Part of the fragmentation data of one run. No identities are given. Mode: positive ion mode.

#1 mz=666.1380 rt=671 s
505.335 100% | 621.420 89% | 447.292 88% | 663.471 74% | 563.377 66% | 389.252 63% | 409.266 53% | 380.247 53% | 117.090 51% | 365.138 50% | 175.132 43% | 313.199 39% | 438.288 39% | 351.228 38% | 467.309 38% | 387.232 37% | 115.077 36% | 157.122 35% | 99.080 32% | 233.175 31% | 186.126 31% | 438.789 30% | 409.777 29% | 325.199 29% | 554.373 28% | 155.081 27% | 664.465 27% | 619.409 27% | 496.325 27% | 506.345 27% | 525.351 26% | 612.409 25% | 87.045 25% | 157.107 25% | 496.836 23% | 429.289 23%

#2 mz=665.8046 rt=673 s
505.336 100% | 447.294 95% | 621.419 87% | 438.290 80% | 389.251 79% | 563.377 72% | 409.269 68% | 467.309 67% | 380.245 66% | 117.091 65% | 175.134 62% | 438.791 51% | 663.465 50% | 496.332 46% | 115.075 43% | 233.176 43% | 157.122 42% | 186.123 42% | 409.766 42% | 496.836 40% | 622.423 38% | 331.211 37% | 525.355 35% | 99.082 34% | 157.104 34% | 445.280 33% | 467.815 33% | 313.201 32% | 525.852 32% | 351.225 30% | 380.750 28% | 371.241 28% | 365.140 28% | 561.364 26% | 387.232 26% | 325.198 25%

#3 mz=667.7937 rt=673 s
667.792 100% | 389.250 10% | 447.291 9% | 621.415 8% | 505.334 8% | 563.378 8% | 409.269 7% | 438.289 6% | 467.310 6% | 117.091 6% | 175.134 5% | 496.331 4% | 438.791 4% | 380.245 4% | 409.772 4% | 622.420 4% | 157.121 3% | 331.207 3% | 564.379 3% | 186.127 3% | 448.298 3% | 496.834 3% | 583.393 3% | 365.140 3% | 525.353 3% | 554.376 2% | 351.226 2% | 525.853 2% | 313.200 2% | 115.076 2% | 390.254 2% | 561.367 2% | 233.175 2% | 273.187 2% | 467.817 2% | 174.071 2%

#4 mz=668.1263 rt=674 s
668.125 100% | 447.293 15% | 505.337 13% | 409.271 12% | 389.253 11% | 621.417 10% | 563.381 10% | 467.311 10% | 438.288 10% | 380.246 8% | 175.134 8% | 496.333 7% | 117.092 7% | 525.353 6% | 467.810 6% | 351.226 5% | 496.831 5% | 409.771 5% | 554.374 5% | 622.423 5% | 371.243 4% | 438.788 4% | 380.749 4% | 313.200 4% | 448.298 4% | 186.125 4% | 233.174 4% | 564.381 3% | 157.104 3% | 342.222 3% | 506.336 3% | 322.206 3% | 583.388 3% | 331.214 3% | 429.285 3% | 525.856 3%

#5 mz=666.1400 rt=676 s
447.295 100% | 505.335 88% | 621.419 77% | 389.253 74% | 563.377 71% | 117.091 64% | 409.267 59% | 438.291 53% | 467.311 49% | 496.329 40% | 175.133 37% | 467.810 36% | 525.353 35% | 622.426 32% | 380.247 31% | 371.241 29% | 313.199 27% | 233.175 27% | 331.210 26% | 186.123 23% | 496.833 23% | 409.773 22% | 157.104 22% | 99.081 21% | 554.378 21% | 525.853 20% | 448.295 20% | 663.467 20% | 564.382 20% | 554.871 19% | 115.076 19% | 351.227 19% | 157.121 18% | 506.339 18% | 215.147 17% | 438.790 17%

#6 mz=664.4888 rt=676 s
447.294 100% | 505.335 88% | 621.420 85% | 389.252 82% | 409.269 79% | 563.378 78% | 380.250 77% | 117.092 67% | 175.134 60% | 467.312 58% | 438.288 58% | 496.330 55% | 438.793 43% | 186.125 42% | 525.353 40% | 409.769 35% | 351.225 33% | 233.174 33% | 342.220 32% | 371.242 32% | 467.813 32% | 331.214 30% | 157.103 29% | 622.424 28% | 313.202 28% | 506.339 28% | 157.125 26% | 429.286 26% | 554.377 26% | 115.077 25% | 448.298 24% | 496.834 23% | 99.081 23% | 564.383 22% | 380.749 21% | 503.316 20%

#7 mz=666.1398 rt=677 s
447.293 100% | 621.420 70% | 505.334 68% | 389.251 66% | 117.091 59% | 563.376 58% | 409.268 54% | 467.312 54% | 438.289 53% | 380.247 48% | 175.134 46% | 496.330 38% | 525.350 33% | 409.771 32% | 438.789 31% | 467.810 31% | 313.199 31% | 233.176 27% | 186.125 26% | 622.423 24% | 506.337 23% | 371.242 23% | 351.229 22% | 157.105 21% | 157.122 21% | 554.375 21% | 331.209 21% | 215.146 20% | 525.854 19% | 583.398 19% | 99.082 19% | 496.832 18% | 115.075 18% | 448.300 17% | 429.280 16% | 564.378 15%

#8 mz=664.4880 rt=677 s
447.294 100% | 505.335 76% | 563.377 76% | 389.253 72% | 621.420 70% | 438.290 69% | 467.309 61% | 409.267 57% | 117.091 46% | 175.134 42% | 380.248 40% | 496.332 39% | 233.175 35% | 409.769 34% | 525.354 33% | 438.794 32% | 186.125 31% | 351.224 30% | 622.425 29% | 313.201 29% | 467.811 28% | 157.105 28% | 496.835 28% | 380.749 24% | 506.338 24% | 448.296 23% | 564.378 21% | 331.212 20% | 157.122 20% | 371.240 19% | 583.393 19% | 525.854 18% | 115.076 18% | 342.221 18% | 554.374 17% | 87.045 14%

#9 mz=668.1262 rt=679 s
668.125 100% | 447.294 14% | 389.251 11% | 467.310 11% | 621.420 11% | 505.334 10% | 438.290 10% | 409.267 10% | 563.377 10% | 117.091 7% | 496.332 7% | 380.246 7% | 313.200 6% | 525.350 6% | 438.790 6% | 175.134 5% | 351.227 5% | 371.241 4% | 157.104 4% | 409.770 4% | 496.830 4% | 467.813 4% | 331.212 4% | 554.371 4% | 622.420 4% | 186.124 4% | 506.337 4% | 380.746 3% | 233.175 3% | 448.295 3% | 525.851 3% | 99.080 3% | 564.382 3% | 390.256 3% | 273.187 3% | 554.873 2%

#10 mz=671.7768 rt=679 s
668.124 100% | 668.461 77% | 668.797 40% | 667.790 13% | 669.127 13% | 174.073 8% | 621.415 8% | 563.376 7% | 232.115 7% | 203.092 6% | 505.333 5% | 261.135 5% | 204.090 5% | 249.063 5% | 365.148 5% | 307.106 5% | 247.046 5% | 481.230 4% | 447.295 4%

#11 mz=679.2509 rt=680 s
365.136 100% | 337.104 44% | 366.140 20% | 338.109 12%

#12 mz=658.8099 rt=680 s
447.294 100% | 389.250 80% | 409.269 79% | 117.091 77% | 438.289 72% | 380.248 57% | 175.134 56% | 467.315 55% | 563.380 52% | 505.333 51% | 496.331 44% | 621.421 38% | 313.200 38% | 409.769 32% | 525.352 32% | 467.811 29% | 438.792 28% | 233.175 27% | 496.828 25% | 371.240 24% | 506.336 23% | 115.076 23% | 554.375 21% | 351.227 20% | 622.424 20% | 186.124 20% | 380.747 19% | 157.123 19% | 583.392 19% | 331.205 19% | 87.044 19% | 448.293 18% | 108.086 18% | 157.105 17% | 564.384 17% | 390.257 16%

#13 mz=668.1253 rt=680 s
668.126 100% | 447.294 14% | 409.268 12% | 438.287 11% | 505.334 11% | 621.420 11% | 389.252 11% | 563.378 10% | 467.311 10% | 496.329 9% | 380.245 9% | 117.092 8% | 313.199 6% | 438.788 5% | 175.133 5% | 186.125 5% | 351.225 5% | 622.424 5% | 409.770 5% | 467.811 4% | 525.353 4% | 496.830 4% | 380.750 4% | 554.374 4% | 157.105 4% | 525.853 4% | 448.297 3% | 331.210 3% | 564.385 3% | 371.240 3% | 429.283 3% | 232.115 3% | 99.081 3% | 506.338 3% | 157.122 3% | 233.175 3%

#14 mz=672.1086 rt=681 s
668.459 100% | 668.792 88% | 669.127 40% | 668.128 26% | 174.071 24% | 249.064 22% | 232.113 22% | 621.414 19% | 203.093 19% | 365.146 16% | 563.382 16% | 505.336 16% | 307.101 13% | 155.079 12% | 247.047 12% | 209.033 11% | 175.072 11% | 669.458 11% | 423.185 11% | 539.270 10% | 597.320 10% | 99.080 10% | 290.158 10% | 175.133 9% | 261.137 9% | 481.228 8% | 447.291 8% | 541.273 8% | 347.138 8% | 564.382 8% | 599.303 8% | 622.431 7% | 424.190 7% | 389.252 7% | 506.343 7% | 655.354 7%

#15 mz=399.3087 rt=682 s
399.310 100% | 352.676 14% | 115.964 9% | 264.102 6% | 353.184 6% | 248.070 5% | 353.683 5% | 271.110 4% | 324.656 3% | 147.117 3% | 354.178 3% | 116.972 3% | 246.089 3%

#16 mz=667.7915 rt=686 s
667.791 100% | 438.290 8% | 447.293 8% | 389.251 8% | 621.417 7% | 505.336 7% | 563.375 6% | 409.268 6% | 467.310 5% | 117.092 4% | 175.134 4% | 380.246 4% | 496.333 4% | 351.227 3% | 438.789 3% | 525.353 3% | 331.210 3% | 186.125 3% | 371.241 3% | 622.424 3% | 496.831 3% | 313.200 2% | 409.769 2% | 380.749 2% | 525.851 2% | 157.104 2% | 99.082 2% | 564.384 2% | 233.174 2% | 448.298 2% | 467.812 2% | 365.139 2% | 429.282 2% | 506.336 2% | 554.376 1% | 215.144 1%

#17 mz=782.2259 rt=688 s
438.290 100% | 467.315 97% | 505.336 94% | 621.419 88% | 117.092 86% | 737.506 81% | 447.295 81% | 496.329 81% | 389.254 74% | 679.462 73% | 157.105 69% | 438.792 69% | 563.370 66% | 175.134 66% | 409.265 66% | 554.372 63% | 525.853 59% | 525.352 57% | 612.415 54% | 233.177 53% | 186.124 52% | 583.396 48% | 380.247 47% | 496.829 45% | 351.225 41% | 409.768 41% | 467.806 41% | 99.080 40% | 554.879 37% | 641.434 35% | 622.421 35% | 583.895 34% | 273.190 32% | 738.499 32% | 680.469 31% | 244.165 30%

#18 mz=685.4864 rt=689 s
505.338 100% | 117.091 98% | 447.292 86% | 496.330 83% | 621.417 83% | 389.254 71% | 563.376 70% | 679.461 68% | 438.289 64% | 467.309 64% | 175.135 61% | 409.265 53% | 380.246 51% | 525.352 49% | 157.122 48% | 99.081 45% | 554.368 44% | 115.074 42% | 409.771 42% | 203.093 41% | 506.338 37% | 186.124 36% | 445.275 36% | 313.198 34% | 438.787 33% | 622.433 32% | 680.460 30% | 496.832 29% | 282.278 29% | 400.264 29% | 495.321 27% | 583.394 27% | 561.361 26% | 677.443 26% | 351.227 26% | 467.808 25%

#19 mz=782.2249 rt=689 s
467.308 100% | 496.332 89% | 117.091 86% | 438.286 79% | 525.352 64% | 447.293 60% | 409.271 60% | 175.133 59% | 186.125 59% | 505.336 58% | 563.375 54% | 380.248 49% | 389.250 47% | 554.377 45% | 621.415 45% | 438.792 44% | 467.810 44% | 679.461 43% | 737.508 43% | 215.146 36% | 233.174 36% | 496.832 34% | 99.081 33% | 583.394 31% | 409.770 31% | 525.857 30% | 380.752 28% | 554.875 28% | 342.220 28% | 641.437 26% | 313.203 25% | 468.316 24% | 612.417 23% | 157.122 21% | 738.507 20% | 108.086 19%

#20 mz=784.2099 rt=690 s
784.211 100% | 467.310 18% | 679.459 13% | 525.355 13% | 438.289 13% | 409.269 13% | 447.291 12% | 621.416 12% | 554.373 11% | 496.330 11% | 496.834 11% | 467.812 11% | 117.091 10% | 737.499 10% | 505.333 10% | 175.133 9% | 563.376 9% | 389.250 8% | 186.125 8% | 583.393 8% | 380.248 7% | 233.176 6% | 409.768 6% | 525.854 6% | 115.076 6% | 351.223 6% | 371.243 6% | 554.871 6% | 438.791 6% | 612.916 6% | 215.146 5% | 583.897 5% | 738.509 5% | 612.418 5% | 157.123 5% | 99.082 4%

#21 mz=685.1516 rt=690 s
447.293 100% | 505.333 95% | 467.308 90% | 679.458 88% | 117.090 81% | 438.288 79% | 563.376 78% | 389.252 73% | 621.417 67% | 409.263 67% | 496.335 58% | 525.349 57% | 175.134 51% | 380.245 46% | 115.075 42% | 438.790 40% | 467.813 38% | 525.850 36% | 186.124 36% | 157.122 36% | 371.240 36% | 215.144 34% | 448.299 32% | 506.335 32% | 157.104 32% | 554.370 32% | 233.175 31% | 622.421 31% | 583.392 30% | 313.199 30% | 342.222 29% | 496.833 29% | 331.209 28% | 409.769 28% | 351.226 28% | 680.464 27%

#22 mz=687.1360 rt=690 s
687.137 100% | 438.288 9% | 447.293 9% | 505.333 9% | 409.270 8% | 621.417 8% | 679.459 7% | 117.091 7% | 563.374 6% | 389.248 6% | 380.244 6% | 467.313 6% | 496.336 5% | 175.133 4% | 680.462 4% | 331.210 4% | 351.225 3% | 554.374 3% | 409.767 3% | 685.434 3% | 380.748 3% | 525.357 3% | 438.789 3% | 157.104 3% | 186.124 3% | 371.241 3% | 313.198 3% | 622.421 3% | 448.292 2% | 99.082 2% | 467.808 2% | 487.319 2% | 564.383 2% | 342.220 2% | 525.853 2% | 666.638 2%

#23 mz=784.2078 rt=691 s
784.211 100% | 467.311 23% | 438.289 18% | 447.292 17% | 496.331 15% | 409.267 15% | 737.502 15% | 583.393 13% | 175.133 12% | 554.370 12% | 467.810 11% | 380.246 11% | 621.417 11% | 525.348 11% | 563.376 10% | 525.855 10% | 679.457 10% | 389.250 10% | 496.833 9% | 505.332 9% | 117.092 9% | 438.791 8% | 186.124 8% | 409.769 6% | 351.229 6% | 99.082 6% | 380.750 6% | 583.891 5% | 612.911 5% | 554.877 5% | 612.411 5% | 331.209 5% | 157.121 5% | 115.076 5% | 371.244 5% | 342.218 5%

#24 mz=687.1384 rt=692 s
687.138 100% | 438.288 9% | 389.251 8% | 447.291 7% | 409.269 7% | 621.415 7% | 679.463 7% | 505.335 6% | 117.091 6% | 563.377 6% | 496.331 6% | 467.309 6% | 380.248 5% | 313.198 4% | 496.833 4% | 525.351 4% | 438.789 4% | 467.807 4% | 186.124 3% | 175.133 3% | 554.370 3% | 409.768 3% | 622.421 3% | 331.210 3% | 233.175 2% | 273.189 2% | 99.080 2% | 680.466 2% | 157.103 2% | 564.379 2% | 371.240 2% | 215.145 2% | 685.436 2% | 448.295 2% | 554.877 2% | 342.223 2%

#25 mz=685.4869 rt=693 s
679.461 100% | 447.294 93% | 438.290 90% | 505.335 88% | 409.268 86% | 467.309 86% | 389.251 85% | 563.378 84% | 621.417 79% | 380.247 77% | 496.329 74% | 117.091 69% | 175.133 63% | 438.791 43% | 186.123 42% | 409.769 42% | 525.354 41% | 233.176 40% | 313.200 38% | 496.837 37% | 157.123 36% | 467.810 33% | 680.460 31% | 506.337 31% | 564.379 30% | 371.241 30% | 351.224 29% | 622.420 27% | 448.300 26% | 331.213 26% | 554.371 24% | 525.855 24% | 99.081 22% | 157.103 22% | 554.872 21% | 342.222 21%

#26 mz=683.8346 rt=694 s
447.293 100% | 409.269 95% | 505.335 90% | 679.462 89% | 389.252 86% | 467.310 84% | 438.291 74% | 563.378 73% | 621.418 70% | 117.092 61% | 380.249 61% | 496.330 61% | 186.125 49% | 525.352 48% | 175.133 48% | 313.199 43% | 467.812 43% | 409.769 40% | 366.139 39% | 438.790 39% | 365.135 39% | 233.174 36% | 680.462 33% | 351.226 31% | 554.374 31% | 496.835 30% | 157.122 30% | 525.854 27% | 337.105 25% | 371.240 25% | 448.295 25% | 99.081 23% | 429.285 22% | 583.397 22% | 554.878 21% | 331.210 21%

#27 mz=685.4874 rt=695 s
447.293 100% | 679.462 90% | 505.335 79% | 563.378 77% | 621.420 71% | 438.290 70% | 409.268 70% | 496.331 65% | 389.252 61% | 380.248 57% | 467.311 56% | 117.091 49% | 525.353 44% | 186.125 37% | 438.789 37% | 351.228 35% | 175.133 34% | 680.464 32% | 409.770 30% | 157.124 30% | 371.241 30% | 467.814 29% | 313.199 29% | 331.210 27% | 525.857 26% | 622.421 26% | 554.374 25% | 233.176 24% | 448.298 24% | 157.105 24% | 496.836 23% | 342.222 21% | 554.876 21% | 380.748 19% | 583.392 18% | 564.387 18%

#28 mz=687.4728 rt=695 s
687.473 100% | 447.294 12% | 679.458 11% | 438.288 10% | 505.334 10% | 467.310 10% | 389.251 9% | 409.270 9% | 621.419 9% | 380.248 8% | 563.377 7% | 496.332 7% | 525.349 6% | 117.092 6% | 496.832 5% | 467.813 5% | 438.790 5% | 175.132 5% | 351.227 5% | 680.466 5% | 371.241 4% | 380.747 4% | 186.125 4% | 409.770 4% | 313.200 4% | 554.373 4% | 157.104 4% | 622.421 3% | 233.175 3% | 157.124 3% | 554.874 3% | 331.212 3% | 564.380 3% | 506.342 2% | 525.852 2% | 583.393 2%

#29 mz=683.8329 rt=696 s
447.293 100% | 679.456 64% | 505.335 62% | 389.253 61% | 438.290 61% | 467.310 59% | 563.377 57% | 621.417 57% | 117.091 52% | 409.266 51% | 380.247 43% | 496.331 42% | 186.125 39% | 438.791 37% | 175.133 34% | 680.466 30% | 351.224 29% | 365.136 29% | 233.175 28% | 554.371 27% | 467.813 26% | 496.833 26% | 409.769 26% | 525.354 25% | 366.139 25% | 331.211 24% | 313.198 23% | 380.748 23% | 622.426 21% | 448.299 21% | 564.381 21% | 525.850 19% | 99.081 19% | 157.123 18% | 157.106 18% | 583.394 18%

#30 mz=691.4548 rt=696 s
687.809 100% | 688.141 67% | 688.476 36% | 687.470 21% | 621.419 13% | 365.147 11% | 679.459 10% | 505.335 9% | 203.093 9% | 563.378 9% | 688.813 9% | 249.059 9% | 209.031 8% | 204.090 7% | 232.114 7% | 174.075 6% | 155.080 6% | 539.273 6% | 423.192 5% | 117.094 5% | 309.106 5% | 211.026 5% | 261.135 5% | 481.236 5% | 307.110 5% | 447.292 4% | 686.809 4% | 680.465 4%

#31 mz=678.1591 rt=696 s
365.136 100% | 337.106 42% | 366.141 19% | 438.290 12% | 447.293 12% | 338.111 9% | 467.310 9% | 505.336 8% | 175.132 8% | 409.267 8% | 496.332 8% | 117.091 8% | 563.378 7% | 389.249 7% | 380.247 6% | 467.809 6% | 409.770 6% | 621.422 5% | 233.175 5% | 525.353 5% | 313.200 5% | 496.836 5% | 157.105 4% | 438.791 4%

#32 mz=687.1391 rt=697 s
687.139 100% | 447.294 8% | 505.335 8% | 679.461 7% | 438.289 7% | 409.269 6% | 467.310 6% | 621.418 6% | 496.331 6% | 389.252 5% | 563.378 5% | 117.092 5% | 380.246 5% | 525.352 4% | 438.791 4% | 554.373 3% | 467.814 3% | 409.770 3% | 680.467 3% | 496.834 3% | 186.125 3% | 175.134 3% | 351.226 3% | 157.104 2% | 371.239 2% | 525.857 2% | 99.082 2% | 313.199 2% | 622.422 2% | 331.210 2% | 233.177 2% | 583.395 2% | 157.123 2% | 380.748 2% | 342.221 2% | 554.877 2%

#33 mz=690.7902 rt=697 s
687.474 100% | 687.140 80% | 687.807 68% | 688.142 23% | 688.474 9% | 686.807 6%

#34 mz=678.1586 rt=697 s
365.137 100% | 337.105 51% | 366.141 19% | 447.294 13% | 117.092 13% | 438.290 11% | 409.268 11% | 467.311 10% | 505.337 10% | 496.331 10% | 380.248 9% | 389.252 9% | 175.133 8% | 563.374 8% | 621.417 7% | 467.812 7% | 338.111 6% | 525.353 6% | 438.793 5% | 99.083 5% | 157.122 5% | 351.227 5% | 409.768 4% | 186.126 4% | 496.830 4% | 583.395 4% | 157.105 4%

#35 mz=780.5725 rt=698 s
438.291 100% | 467.311 98% | 496.330 88% | 409.269 78% | 737.500 69% | 186.125 64% | 117.091 64% | 563.380 62% | 525.350 61% | 447.297 59% | 175.134 59% | 389.251 56% | 679.462 56% | 583.394 53% | 554.370 52% | 505.335 52% | 496.835 52% | 621.420 51% | 525.853 49% | 380.248 48% | 554.874 47% | 467.812 46% | 438.792 46% | 612.414 42% | 409.772 40% | 233.175 40% | 351.228 33% | 157.122 30% | 583.896 27% | 641.439 26% | 99.082 26% | 313.201 25% | 157.105 25% | 612.916 25% | 680.464 24% | 371.243 23%

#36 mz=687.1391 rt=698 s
687.139 100% | 447.293 9% | 679.462 8% | 438.289 8% | 409.270 7% | 505.336 6% | 467.311 6% | 621.420 6% | 563.377 6% | 496.332 6% | 389.252 5% | 117.092 5% | 380.247 5% | 525.354 4% | 175.133 4% | 467.811 3% | 680.466 3% | 351.229 3% | 371.241 3% | 409.770 3% | 496.832 3% | 438.790 2% | 331.211 2% | 380.747 2% | 313.199 2% | 622.423 2% | 186.125 2% | 233.177 2% | 525.854 2% | 157.123 2% | 564.380 2% | 448.296 2% | 429.283 2% | 554.374 2% | 157.104 2% | 583.392 2%

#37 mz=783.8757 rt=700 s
783.877 100% | 467.311 12% | 496.330 10% | 438.288 10% | 409.268 9% | 737.503 8% | 679.458 8% | 554.372 7% | 447.293 7% | 525.352 7% | 380.250 7% | 117.091 7% | 563.378 7% | 525.853 6% | 583.395 6% | 175.133 6% | 389.252 6% | 621.419 6% | 186.126 6% | 505.334 5% | 496.833 5% | 467.812 5% | 554.873 5% | 438.791 4% | 409.767 4% | 583.896 4% | 233.176 4% | 157.124 4% | 351.226 4% | 738.505 4% | 612.415 3% | 641.435 3% | 313.198 3% | 371.241 3% | 612.913 3% | 215.147 3%

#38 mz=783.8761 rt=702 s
783.877 100% | 496.332 12% | 438.290 11% | 409.267 10% | 467.308 10% | 117.091 9% | 737.506 9% | 525.354 8% | 679.461 8% | 447.292 8% | 505.336 7% | 389.251 7% | 496.831 7% | 175.133 7% | 554.373 6% | 525.854 6% | 380.247 6% | 621.419 6% | 563.376 5% | 186.124 5% | 467.810 5% | 583.394 5% | 409.768 4% | 313.200 4% | 438.788 4% | 99.081 4% | 612.416 4% | 380.749 4% | 157.121 4% | 554.874 3% | 157.104 3% | 738.505 3% | 583.893 3% | 371.241 3% | 351.224 3% | 233.175 3%

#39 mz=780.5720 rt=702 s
438.288 100% | 467.310 96% | 496.332 82% | 525.351 79% | 447.293 68% | 389.252 67% | 467.813 67% | 409.268 65% | 554.373 61% | 737.501 59% | 679.460 59% | 380.248 56% | 117.092 56% | 505.336 55% | 409.767 51% | 583.393 46% | 186.126 44% | 563.373 43% | 554.871 42% | 525.853 40% | 175.134 40% | 496.831 39% | 438.790 38% | 621.422 36% | 583.894 35% | 351.227 35% | 612.416 33% | 233.175 31% | 380.747 31% | 313.199 30% | 115.077 30% | 641.435 28% | 157.104 28% | 157.121 27% | 99.081 26% | 738.504 24%

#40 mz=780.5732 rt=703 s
438.289 100% | 467.308 99% | 409.268 81% | 447.293 77% | 496.333 71% | 525.352 65% | 554.374 64% | 175.133 64% | 117.091 63% | 737.508 62% | 389.254 58% | 505.335 58% | 380.244 56% | 467.812 55% | 679.458 54% | 525.853 52% | 583.393 51% | 496.834 50% | 563.375 47% | 438.791 44% | 351.225 42% | 409.772 40% | 612.411 40% | 554.875 38% | 233.176 38% | 186.125 37% | 621.417 35% | 215.145 34% | 583.897 32% | 680.462 30% | 157.122 30% | 99.080 29% | 313.199 29% | 380.747 29% | 555.375 27% | 157.104 26%

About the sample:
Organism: Homo sapiens
MS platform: maXis
Study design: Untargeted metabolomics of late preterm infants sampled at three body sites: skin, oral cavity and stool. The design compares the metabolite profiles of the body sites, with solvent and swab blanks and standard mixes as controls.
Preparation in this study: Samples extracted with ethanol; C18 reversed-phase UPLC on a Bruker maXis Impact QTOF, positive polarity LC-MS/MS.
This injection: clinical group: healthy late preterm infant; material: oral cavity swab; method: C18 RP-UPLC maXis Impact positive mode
